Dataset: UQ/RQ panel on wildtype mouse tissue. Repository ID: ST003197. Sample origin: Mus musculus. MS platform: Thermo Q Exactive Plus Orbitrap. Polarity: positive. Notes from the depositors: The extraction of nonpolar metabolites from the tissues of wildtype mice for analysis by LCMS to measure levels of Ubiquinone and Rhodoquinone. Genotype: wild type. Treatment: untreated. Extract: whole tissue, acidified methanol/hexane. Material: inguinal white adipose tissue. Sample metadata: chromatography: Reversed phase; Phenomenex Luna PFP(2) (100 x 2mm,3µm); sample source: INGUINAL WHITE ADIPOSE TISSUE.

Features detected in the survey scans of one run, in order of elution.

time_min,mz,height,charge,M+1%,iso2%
4.15,878.5,2.6e4,1,53,-
4.15,640.5,2.0e4,-,-,-
4.15,691.5,1.8e4,-,-,-
4.15,883.7,1.8e4,-,-,-
4.15,854.6,1.8e4,-,-,-
4.15,627.5,1.6e4,-,-,-
4.15,820.6,1.3e4,-,-,-
4.15,824.6,1.0e4,-,-,-
4.16,870.5,3.8e4,-,-,-
4.16,693.5,3.6e4,-,-,-
4.16,810.6,2.7e4,-,-,-
4.16,810.1,2.4e4,-,-,-
4.16,607.0,2.3e4,-,-,-
4.16,652.5,2.2e4,1,43,-
4.16,833.6,1.8e4,1,73,-
4.16,908.7,1.6e4,-,-,-
4.16,865.7,1.6e4,-,-,-
4.16,938.7,1.5e4,-,-,-
4.16,710.5,1.4e4,-,-,-
4.16,651.0,9.5e3,-,-,-
4.17,906.6,3.5e4,-,-,-
4.17,723.0,3.4e4,-,-,-
4.17,616.5,3.2e4,-,-,-
4.17,774.6,3.2e4,-,-,-
4.17,896.7,3.1e4,-,-,-
4.17,694.0,3.0e4,1,24,-
4.17,620.0,2.9e4,1,31,-
4.17,781.1,2.8e4,-,-,-
4.17,670.5,2.5e4,-,-,-
4.17,636.0,2.4e4,-,-,-
4.17,881.3,1.9e4,-,-,-
4.17,608.5,1.9e4,1,58,-
4.17,737.5,1.9e4,-,-,-
4.17,743.6,1.8e4,-,-,-
4.17,696.5,1.8e4,-,-,-
4.17,795.5,1.6e4,-,-,-
4.17,841.7,1.6e4,-,-,-
4.17,956.7,1.5e4,-,-,-
4.17,868.1,1.2e4,-,-,-
4.17,858.5,1.2e4,-,-,-
4.17,624.5,1.2e4,-,-,-
4.17,873.8,1.2e4,-,-,-
4.18,773.4,2.5e4,-,-,-
4.18,626.5,2.2e4,-,-,-
4.18,939.6,1.5e4,1,80,-
4.18,635.0,1.0e4,-,-,-
4.18,927.7,1.0e4,-,-,-
4.19,752.1,2.9e4,-,-,-
4.19,786.6,2.8e4,-,-,-
4.19,731.6,2.7e4,-,-,-
4.19,871.7,1.9e4,-,-,-
4.19,757.5,1.8e4,-,-,-
4.19,668.5,1.7e4,-,-,-
4.20,649.0,3.9e4,1,26,-
4.20,640.5,3.0e4,-,-,-
4.20,687.5,2.5e4,-,-,-
4.20,692.5,2.2e4,-,-,-
4.20,714.5,2.2e4,-,-,-
4.20,712.5,2.2e4,-,-,-
4.20,704.5,2.1e4,-,-,-
4.20,666.5,2.1e4,-,-,-
4.20,907.5,1.9e4,-,-,-
4.20,718.5,1.6e4,-,-,-
4.20,956.7,1.5e4,-,-,-
4.20,727.5,1.1e4,-,-,-
4.20,739.6,1.0e4,-,-,-
4.20,639.5,1.0e4,-,-,-
4.21,809.6,3.6e4,-,-,-
4.21,665.0,3.5e4,-,-,-
4.21,652.5,2.4e4,-,-,-
4.21,743.6,2.3e4,-,-,-
4.21,624.5,2.0e4,1,49,-
4.21,636.5,1.7e4,-,-,-
4.21,930.7,1.7e4,-,-,-
4.21,721.5,1.6e4,-,-,-
4.21,839.1,1.5e4,-,-,-
4.21,637.5,1.2e4,-,-,-
4.21,955.5,1.1e4,-,-,-
4.21,967.7,9.9e3,-,-,-
4.22,642.4,3.3e4,-,-,-
4.22,632.6,1.8e4,-,-,-
4.22,611.4,1.7e4,-,-,-
4.22,888.7,1.5e4,-,-,-
4.22,679.0,1.2e4,-,-,-
4.23,794.6,3.6e4,1,39,-
4.23,838.6,3.4e4,-,-,-
4.23,620.0,3.0e4,-,-,-
4.23,880.7,3.0e4,-,-,-
4.23,812.6,1.5e4,-,-,-
4.23,859.6,1.4e4,-,-,-
4.23,699.4,1.3e4,-,-,-
4.23,667.5,1.2e4,-,-,-
4.23,724.1,1.1e4,-,-,-
4.23,875.8,9.1e3,-,-,-
4.24,794.1,3.8e4,1,32,-
4.24,732.6,3.5e4,-,-,-
4.24,840.7,3.2e4,-,-,-
4.24,851.6,3.1e4,1,81,-
4.24,654.5,2.7e4,-,-,-
4.24,798.6,1.7e4,-,-,-
